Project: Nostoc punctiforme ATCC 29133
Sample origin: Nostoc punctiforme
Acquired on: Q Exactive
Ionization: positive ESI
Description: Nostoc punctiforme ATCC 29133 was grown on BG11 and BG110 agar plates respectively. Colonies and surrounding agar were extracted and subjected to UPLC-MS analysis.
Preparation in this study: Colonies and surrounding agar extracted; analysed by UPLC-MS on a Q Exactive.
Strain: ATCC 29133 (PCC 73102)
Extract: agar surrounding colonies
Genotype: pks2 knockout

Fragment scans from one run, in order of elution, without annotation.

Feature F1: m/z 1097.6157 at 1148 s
• 311.2568[1]
• 347.0947[1]
• 467.2036[1]
• 773.5129[1]
• 817.3803[5]
• 818.3832[3]
• 819.3949[10]
• 820.3975[4]
• 843.3940[6]
• 844.3992[2]
• 845.4020[1]
• 935.5607[3]
• 936.5704[2]
• 1095.6023[22]
• 1097.6176[100]

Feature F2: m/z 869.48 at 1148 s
• 89.0600[1]
• 92.0389[1]
• 95.0858[1]
• 107.9668[9]
• 131.0848[1]
• 187.0572[1]
• 192.9437[4]
• 217.1044[6]
• 277.9202[7]
• 291.1940[1]
• 307.2631[1]
• 309.2770[1]
• 311.2556[6]
• 312.2612[1]
• 362.8989[4]
• 395.2408[1]
• 443.1997[1]
• 467.2018[1]
• 533.2526[15]
• 545.4175[1]
• 592.1791[1]
• 592.2628[13]
• 593.2744[26]
• 599.4482[1]
• 613.4589[5]
• 614.4607[1]
• 615.2592[4]
• 635.3463[1]
• 657.3433[13]
• 658.3470[2]
• 785.4496[3]
• 867.5380[2]
• 869.4775[100]

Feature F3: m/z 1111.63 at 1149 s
• 467.2039[1]
• 523.1635[1]
• 773.5140[1]
• 831.3910[6]
• 832.4019[5]
• 833.4086[14]
• 834.4150[4]
• 857.4101[7]
• 858.4142[3]
• 859.4216[1]
• 935.5645[1]
• 936.5750[1]
• 1109.6191[29]
• 1111.6321[100]

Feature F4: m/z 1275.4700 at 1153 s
• 657.3416[7]
• 658.3462[2]
• 681.3454[3]
• 682.3426[1]
• 935.5658[100]
• 936.5690[62]
• 937.5709[10]
• 938.5665[2]

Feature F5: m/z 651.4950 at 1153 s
• 57.0704[2]
• 59.0496[3]
• 59.0610[2]
• 83.0859[3]
• 89.0599[4]
• 95.0853[2]
• 107.9668[16]
• 109.1011[6]
• 124.0865[2]
• 133.0853[3]
• 137.0683[3]
• 158.9634[2]
• 165.1131[2]
• 175.9541[2]
• 217.1029[2]
• 226.9505[7]
• 229.1427[4]
• 243.9405[12]
• 260.9305[5]
• 277.2127[7]
• 277.9212[2]
• 327.1949[100]
• 328.1979[14]
• 347.2905[5]
• 397.2730[97]
• 398.2758[25]
• 495.3975[2]
• 560.2375[3]
• 575.2618[11]
• 603.2579[9]
• 609.2668[5]
• 621.2712[2]
• 635.2838[51]
• 638.2681[2]
• 649.5112[2]
• 651.4987[51]

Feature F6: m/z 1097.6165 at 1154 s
• 467.2043[1]
• 509.1466[1]
• 773.5135[1]
• 817.3797[4]
• 818.3857[2]
• 819.2542[1]
• 819.3966[11]
• 820.3986[4]
• 843.3954[5]
• 844.3981[2]
• 845.4067[1]
• 935.5659[3]
• 936.5757[2]
• 1095.5997[16]
• 1097.6169[100]

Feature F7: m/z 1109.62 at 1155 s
• 91.0396[1]
• 97.0287[1]
• 107.9671[1]
• 145.0494[1]
• 177.0752[1]
• 261.2195[1]
• 262.2239[1]
• 311.2563[4]
• 312.2604[2]
• 335.2578[3]
• 336.2601[1]
• 467.2041[1]
• 523.1593[1]
• 571.4691[1]
• 572.4806[1]
• 599.4445[1]
• 659.3514[1]
• 771.4922[2]
• 772.5024[1]
• 831.3947[14]
• 832.4015[5]
• 833.4064[4]
• 853.4520[2]
• 857.4101[7]
• 858.4162[2]
• 935.5649[4]
• 936.5750[4]
• 937.5725[21]
• 938.5777[9]
• 939.5859[2]
• 940.5834[1]
• 1109.6187[100]

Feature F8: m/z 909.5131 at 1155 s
• 92.0386[1]
• 95.0853[1]
• 107.9666[1]
• 109.1008[1]
• 315.1876[1]
• 333.2000[1]
• 335.2554[1]
• 355.0715[1]
• 467.2027[5]
• 468.2074[1]
• 489.3521[1]
• 628.2380[5]
• 629.2390[20]
• 630.2387[18]
• 631.2420[6]
• 632.2413[1]
• 655.2945[6]
• 656.2958[1]
• 657.3428[16]
• 658.3452[5]
• 747.4666[2]
• 907.5087[3]
• 909.5117[100]

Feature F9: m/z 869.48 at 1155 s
• 71.0861[1]
• 83.0501[1]
• 105.0705[1]
• 107.9670[7]
• 114.0141[1]
• 187.0569[1]
• 192.9437[1]
• 217.1032[2]
• 217.1561[1]
• 277.9207[7]
• 309.2788[2]
• 311.2576[8]
• 343.2248[1]
• 362.8966[4]
• 443.2025[1]
• 461.5439[1]
• 467.2024[4]
• 495.2920[1]
• 520.2424[2]
• 533.2523[16]
• 545.4151[1]
• 591.2520[1]
• 592.2648[13]
• 593.2725[24]
• 602.5627[1]
• 613.4631[10]
• 614.4635[4]
• 615.2582[4]
• 615.4686[1]
• 657.3436[15]
• 658.3470[5]
• 707.4308[1]
• 869.4803[100]

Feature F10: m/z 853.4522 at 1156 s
• 65.0967[1]
• 107.9666[5]
• 173.0787[1]
• 192.9445[1]
• 201.0887[1]
• 217.1038[1]
• 260.1105[1]
• 277.9208[2]
• 299.0605[2]
• 312.2529[1]
• 343.2187[3]
• 355.0685[2]
• 356.0697[1]
• 395.7450[1]
• 429.0847[1]
• 467.2031[5]
• 575.2278[16]
• 576.2306[4]
• 599.4450[13]
• 600.4438[1]
• 613.4594[1]
• 681.2412[1]
• 681.3370[7]
• 682.3464[2]
• 683.4311[2]
• 691.4001[1]
• 769.4630[2]
• 823.0546[1]
• 853.4500[100]

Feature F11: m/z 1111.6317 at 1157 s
• 92.0397[1]
• 361.1099[1]
• 467.2040[2]
• 523.1644[1]
• 541.1711[1]
• 773.5198[1]
• 774.5246[1]
• 831.3957[5]
• 832.4022[5]
• 833.4106[13]
• 834.4133[4]
• 857.4104[6]
• 858.4180[3]
• 935.5732[1]
• 939.5806[1]
• 940.5878[1]
• 1109.6179[29]
• 1111.6324[100]

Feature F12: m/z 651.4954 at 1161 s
• 59.0497[3]
• 59.0611[2]
• 69.0704[2]
• 71.0861[2]
• 73.0288[2]
• 87.0446[2]
• 89.0601[4]
• 92.0385[2]
• 95.0855[2]
• 107.9669[13]
• 109.1015[4]
• 133.0860[2]
• 137.0684[2]
• 158.9636[2]
• 173.0785[5]
• 175.9544[2]
• 184.0725[1]
• 217.1037[2]
• 226.9501[10]
• 229.1430[2]
• 243.9402[9]
• 260.9298[6]
• 277.2141[5]
• 288.1577[1]
• 327.1949[100]
• 328.1980[14]
• 347.2926[5]
• 397.2729[83]
• 398.2756[22]
• 467.2027[4]
• 483.1808[5]
• 495.4047[2]
• 575.2580[1]
• 635.2846[6]
• 649.5361[2]
• 651.4996[45]

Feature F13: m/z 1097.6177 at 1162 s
• 467.2027[3]
• 817.3800[3]
• 818.3756[2]
• 819.3942[11]
• 820.3979[4]
• 843.3942[5]
• 844.3945[2]
• 935.5665[3]
• 936.5650[2]
• 1095.6045[12]
• 1097.6178[100]

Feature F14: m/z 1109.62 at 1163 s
• 97.0289[1]
• 107.9669[1]
• 127.0386[1]
• 145.0490[1]
• 261.2208[1]
• 311.2561[5]
• 312.2600[2]
• 335.2580[3]
• 336.2609[2]
• 362.8990[1]
• 467.2037[3]
• 523.1605[1]
• 572.4717[1]
• 659.3531[1]
• 771.4956[2]
• 831.3937[16]
• 832.3992[5]
• 833.4075[3]
• 853.4523[2]
• 857.4106[7]
• 858.4200[2]
• 935.5679[3]
• 936.5757[3]
• 937.5724[19]
• 938.5746[9]
• 939.5770[3]
• 1109.6187[100]

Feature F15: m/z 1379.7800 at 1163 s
• 355.0782[2]
• 467.2029[22]
• 468.2058[4]
• 657.3430[7]
• 658.3446[2]
• 681.3425[3]
• 773.5146[1]
• 935.5663[100]
• 936.5698[48]
• 937.5725[6]

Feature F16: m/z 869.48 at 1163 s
• 75.0039[1]
• 85.1012[1]
• 93.0699[1]
• 107.9670[9]
• 109.1012[1]
• 109.8648[1]
• 121.1012[1]
• 169.0766[1]
• 173.0778[1]
• 192.9439[3]
• 217.1040[1]
• 218.1604[1]
• 246.2395[1]
• 277.9207[8]
• 305.2767[1]
• 309.2761[1]
• 311.2549[6]
• 346.0751[1]
• 362.8994[4]
• 438.0267[1]
• 467.2029[5]
• 468.2051[1]
• 475.2810[1]
• 531.2385[1]
• 533.2523[15]
• 575.2233[1]
• 591.2501[1]
• 592.2671[13]
• 593.2728[26]
• 613.4653[7]
• 614.4644[5]
• 615.2578[4]
• 657.3429[14]
• 658.3456[4]
• 785.4579[1]
• 869.4786[100]

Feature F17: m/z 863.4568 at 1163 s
• 89.0603[4]
• 107.9671[3]
• 133.0857[4]
• 195.1376[10]
• 198.9737[20]
• 201.0352[4]
• 217.1036[31]
• 257.0625[5]
• 264.2662[6]
• 269.1730[36]
• 311.2567[78]
• 319.0996[4]
• 347.0942[27]
• 363.0897[33]
• 364.0916[4]
• 463.1400[14]
• 467.2033[41]
• 468.2060[10]
• 505.3878[100]
• 535.1594[17]
• 547.2336[27]
• 553.2960[11]
• 591.2209[12]
• 657.3387[12]
• 659.2869[4]
• 667.3970[3]
• 729.3653[21]
• 730.3616[5]
• 743.3755[4]
• 748.3374[6]
• 757.3918[5]
• 779.4803[51]
• 780.4755[5]
• 799.4387[11]
• 845.4501[4]
• 863.4521[25]

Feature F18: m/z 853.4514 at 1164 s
• 107.9667[3]
• 173.8866[1]
• 217.1037[2]
• 223.0631[1]
• 243.9401[1]
• 249.7173[1]
• 277.9189[1]
• 299.0608[1]
• 343.2193[2]
• 355.0675[6]
• 356.0722[1]
• 467.2049[9]
• 468.2066[3]
• 575.2281[16]
• 576.2323[4]
• 599.4478[8]
• 600.4487[1]
• 613.4612[1]
• 681.3473[8]
• 681.4505[1]
• 682.3470[1]
• 691.3996[1]
• 731.0166[1]
• 851.5527[1]
• 853.4499[100]

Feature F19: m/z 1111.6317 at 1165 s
• 92.0468[1]
• 467.2024[4]
• 523.1642[1]
• 773.5119[2]
• 831.3950[6]
• 832.3969[3]
• 833.4083[14]
• 834.4145[4]
• 857.4091[6]
• 858.4093[3]
• 935.5668[1]
• 936.5696[1]
• 939.5756[1]
• 1109.6182[27]
• 1111.6315[100]

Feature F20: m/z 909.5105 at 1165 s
• 355.0806[1]
• 417.2230[1]
• 467.2029[13]
• 468.2034[3]
• 599.4495[1]
• 614.2207[3]
• 628.2372[31]
• 629.2397[93]
• 630.2388[78]
• 631.2399[27]
• 632.2441[7]
• 655.2941[6]
• 656.2929[1]
• 657.3425[17]
• 658.3458[5]
• 739.4277[3]
• 747.4638[2]
• 907.5322[4]
• 909.5117[100]

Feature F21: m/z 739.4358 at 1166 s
• 107.9668[2]
• 173.0777[1]
• 307.2258[2]
• 311.2567[2]
• 417.2228[100]
• 418.2264[24]
• 429.1247[1]
• 467.2031[6]
• 599.3918[2]
• 737.4958[4]
• 739.4344[32]

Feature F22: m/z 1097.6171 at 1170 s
• 467.2027[3]
• 468.2064[1]
• 657.3442[1]
• 773.5164[1]
• 817.3843[3]
• 818.3809[1]
• 819.3937[10]
• 820.3967[4]
• 843.3948[5]
• 844.4003[2]
• 845.4036[1]
• 935.5646[2]
• 936.5649[1]
• 1095.6035[7]
• 1097.6176[100]

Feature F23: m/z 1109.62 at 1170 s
• 97.0288[1]
• 127.0383[1]
• 145.0490[1]
• 177.0754[1]
• 261.2198[2]
• 311.2565[5]
• 312.2592[3]
• 335.2552[3]
• 336.2606[2]
• 337.2699[1]
• 467.2025[5]
• 523.1611[1]
• 572.4750[1]
• 657.3384[1]
• 771.4977[2]
• 831.3953[14]
• 832.3961[5]
• 833.4079[5]
• 853.4559[1]
• 854.4612[1]
• 857.4099[6]
• 858.4174[2]
• 935.5681[4]
• 936.5688[4]
• 937.5726[17]
• 938.5750[8]
• 939.5788[2]
• 1109.6185[100]

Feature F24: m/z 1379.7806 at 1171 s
• 355.0790[1]
• 467.2031[21]
• 468.2054[4]
• 657.3430[7]
• 658.3467[2]
• 681.3442[3]
• 773.5124[1]
• 935.5660[100]
• 936.5695[46]
• 937.5723[5]

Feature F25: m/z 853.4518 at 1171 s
• 85.0283[1]
• 90.9679[1]
• 107.9666[7]
• 192.9410[1]
• 217.1045[4]
• 229.1414[1]
• 243.9399[1]
• 277.9203[1]
• 343.2204[6]
• 344.2218[1]
• 355.0679[6]
• 359.0280[1]
• 362.8964[1]
• 467.2037[12]
• 468.2071[2]
• 575.2285[15]
• 576.2284[4]
• 599.4479[14]
• 600.4509[2]
• 654.6632[1]
• 681.3425[6]
• 682.3478[2]
• 851.5840[1]
• 853.4496[100]

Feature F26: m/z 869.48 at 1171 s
• 107.9141[1]
• 107.9668[12]
• 192.9439[4]
• 209.0847[1]
• 217.1038[1]
• 243.9397[2]
• 277.9219[9]
• 309.2786[2]
• 311.2564[8]
• 312.2568[1]
• 343.2217[2]
• 355.0791[1]
• 362.8972[2]
• 467.2041[11]
• 468.2058[5]
• 495.4961[1]
• 532.2284[2]
• 533.2535[16]
• 592.2648[13]
• 593.2739[28]
• 599.4484[1]
• 613.4694[2]
• 615.2574[6]
• 630.5255[1]
• 650.5815[1]
• 657.3428[14]
• 658.3493[6]
• 867.4752[1]
• 869.4797[100]

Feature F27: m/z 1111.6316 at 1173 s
• 467.2023[6]
• 468.2064[1]
• 523.1621[1]
• 773.5164[1]
• 831.3939[6]
• 832.4019[4]
• 833.4089[14]
• 834.4142[5]
• 857.4097[6]
• 858.4140[3]
• 859.4195[1]
• 935.5678[1]
• 1109.6193[26]
• 1111.6323[100]

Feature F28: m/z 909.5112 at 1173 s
• 89.0601[1]
• 92.0468[1]
• 311.2570[1]
• 343.2197[1]
• 355.0781[2]
• 467.2034[27]
• 468.2032[1]
• 541.1917[1]
• 614.2206[7]
• 628.2382[32]
• 628.3431[1]
• 629.2399[100]
• 630.2387[86]
• 630.3505[1]
• 631.2399[27]
• 632.2371[10]
• 655.2870[5]
• 657.3426[15]
• 658.3462[5]
• 747.4671[1]
• 907.5354[4]
• 909.5122[95]

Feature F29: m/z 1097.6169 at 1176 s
• 467.2030[3]
• 468.2086[1]
• 773.5164[1]
• 817.3776[2]
• 818.3801[1]
• 819.3949[12]
• 820.3956[4]
• 843.3966[5]
• 844.3947[2]
• 935.5671[2]
• 936.5756[1]
• 1095.6006[7]
• 1097.6178[100]

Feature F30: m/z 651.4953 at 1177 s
• 59.0499[2]
• 59.0611[2]
• 81.0703[1]
• 85.0768[1]
• 85.1017[1]
• 89.0601[4]
• 90.9769[3]
• 107.9668[15]
• 109.1013[4]
• 133.0859[4]
• 137.0685[4]
• 158.9641[5]
• 173.0780[1]
• 175.9544[4]
• 184.0740[2]
• 192.9444[2]
• 226.9507[17]
• 243.9407[14]
• 260.9312[4]
• 264.2676[2]
• 277.2140[5]
• 327.1948[100]
• 328.1982[17]
• 343.2231[2]
• 347.2930[6]
• 397.2729[79]
• 398.2767[18]
• 399.2738[1]
• 467.2040[7]
• 483.1784[7]
• 495.4055[3]
• 535.2287[2]
• 575.2644[4]
• 635.2853[12]
• 649.4376[17]
• 651.5005[47]

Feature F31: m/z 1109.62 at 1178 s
• 81.0704[1]
• 97.0287[1]
• 127.0389[1]
• 145.0491[1]
• 163.0600[1]
• 177.0752[1]
• 261.2202[2]
• 311.2570[5]
• 312.2601[3]
• 335.2568[3]
• 336.2613[2]
• 337.2678[1]
• 467.2016[7]
• 468.2072[1]
• 523.1613[1]
• 571.4717[1]
• 572.4752[2]
• 590.4784[1]
• 599.4445[1]
• 771.5048[1]
• 831.3959[14]
• 832.3989[5]
• 833.4081[5]
• 857.4082[6]
• 858.4133[2]
• 935.5566[3]
• 936.5751[3]
• 937.5729[13]
• 938.5717[7]
• 939.5790[3]
• 1109.6183[100]

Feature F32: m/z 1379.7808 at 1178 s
• 355.0779[2]
• 467.2031[24]
• 468.2070[4]
• 657.3428[8]
• 658.3507[2]
• 681.3460[3]
• 682.3489[1]
• 935.5662[100]
• 936.5694[50]
• 937.5735[6]

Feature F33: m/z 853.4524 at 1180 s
• 64.0060[1]
• 92.0390[3]
• 107.9667[6]
• 187.0570[2]
• 217.1031[3]
• 225.1635[2]
• 281.1062[2]
• 290.9571[2]
• 299.0590[3]
• 355.0704[6]
• 359.0273[2]
• 429.0916[2]
• 467.2038[20]
• 468.2070[3]
• 573.0585[2]
• 575.2292[17]
• 576.2292[3]
• 599.4453[11]
• 600.4539[2]
• 681.3402[6]
• 691.4102[2]
• 785.9955[2]
• 853.4499[100]

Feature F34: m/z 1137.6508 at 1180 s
• 92.0464[3]
• 119.0939[1]
• 226.9505[1]
• 310.2424[1]
• 343.2210[1]
• 467.2027[11]
• 468.2064[1]
• 697.3390[1]
• 799.5236[1]
• 857.4084[6]
• 858.4100[4]
• 859.4252[9]
• 860.4216[5]
• 935.5657[19]
• 936.5721[1]
• 1137.6505[100]

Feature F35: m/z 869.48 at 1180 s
• 90.0637[2]
• 92.0458[4]
• 95.0859[2]
• 107.9667[11]
• 140.8581[2]
• 146.8250[2]
• 192.9435[3]
• 217.1028[7]
• 243.9404[2]
• 277.9207[9]
• 311.2555[8]
• 343.2178[2]
• 362.8983[4]
• 467.2019[20]
• 468.2077[3]
• 474.0839[2]
• 519.2398[2]
• 533.2540[24]
• 592.2659[21]
• 593.2733[43]
• 613.1517[2]
• 615.2584[4]
• 657.3418[17]
• 707.4197[2]
• 867.5451[2]
• 869.4781[100]

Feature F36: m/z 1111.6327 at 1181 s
• 467.2028[9]
• 468.2055[1]
• 773.5140[1]
• 831.3957[6]
• 832.3975[3]
• 833.4094[13]
• 834.4150[5]
• 857.4088[6]
• 858.4124[3]
• 935.5649[1]
• 1109.6189[25]
• 1111.6320[100]

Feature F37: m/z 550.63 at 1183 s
• 59.0609[2]
• 81.0703[2]
• 83.0856[2]
• 89.0601[2]
• 90.9769[2]
• 95.0857[5]
• 107.0854[3]
• 107.9668[7]
• 109.1012[3]
• 119.0855[5]
• 121.1011[4]
• 123.1165[3]
• 133.1006[2]
• 137.1323[2]
• 147.1165[2]
• 158.9634[3]
• 165.1265[2]
• 171.1163[2]
• 175.9538[2]
• 177.1632[3]
• 191.1424[3]
• 205.1580[15]
• 209.1316[2]
• 226.9505[2]
• 243.9409[8]
• 267.2099[2]
• 311.0891[3]
• 355.0775[11]
• 367.2982[3]
• 393.3151[2]
• 459.3598[18]
• 460.3636[6]
• 467.2031[100]
• 468.2053[5]
• 469.2025[2]
• 550.6260[67]

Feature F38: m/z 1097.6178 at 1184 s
• 467.2029[3]
• 468.2077[1]
• 773.5156[1]
• 817.3804[1]
• 818.3847[1]
• 819.3942[11]
• 820.3999[5]
• 843.3940[5]
• 844.3986[2]
• 935.5648[2]
• 936.5667[1]
• 1095.6036[6]
• 1097.6176[100]

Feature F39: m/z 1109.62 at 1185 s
• 92.0394[2]
• 97.0283[1]
• 107.9669[1]
• 127.0386[1]
• 135.1165[1]
• 145.0490[1]
• 261.2205[2]
• 311.2569[7]
• 312.2604[3]
• 313.2669[1]
• 335.2546[4]
• 336.2603[2]
• 467.2021[8]
• 468.2094[1]
• 523.1635[1]
• 571.4705[1]
• 572.4749[1]
• 599.4476[1]
• 657.3378[1]
• 771.4986[1]
• 831.3922[13]
• 832.4019[6]
• 833.4094[4]
• 857.4086[7]
• 858.4166[3]
• 859.4218[1]
• 935.5617[3]
• 936.5708[2]
• 937.5710[11]
• 938.5741[5]
• 939.5811[2]
• 940.5984[1]
• 950.8090[1]
• 1022.6382[1]
• 1107.6080[2]
• 1109.6184[100]

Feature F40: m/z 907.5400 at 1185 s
• 89.0598[2]
• 133.0854[1]
• 260.1091[2]
• 467.2025[11]
• 468.2065[2]
• 628.2375[100]
• 629.2402[65]
• 630.2393[31]
• 631.2397[3]
• 657.3463[1]
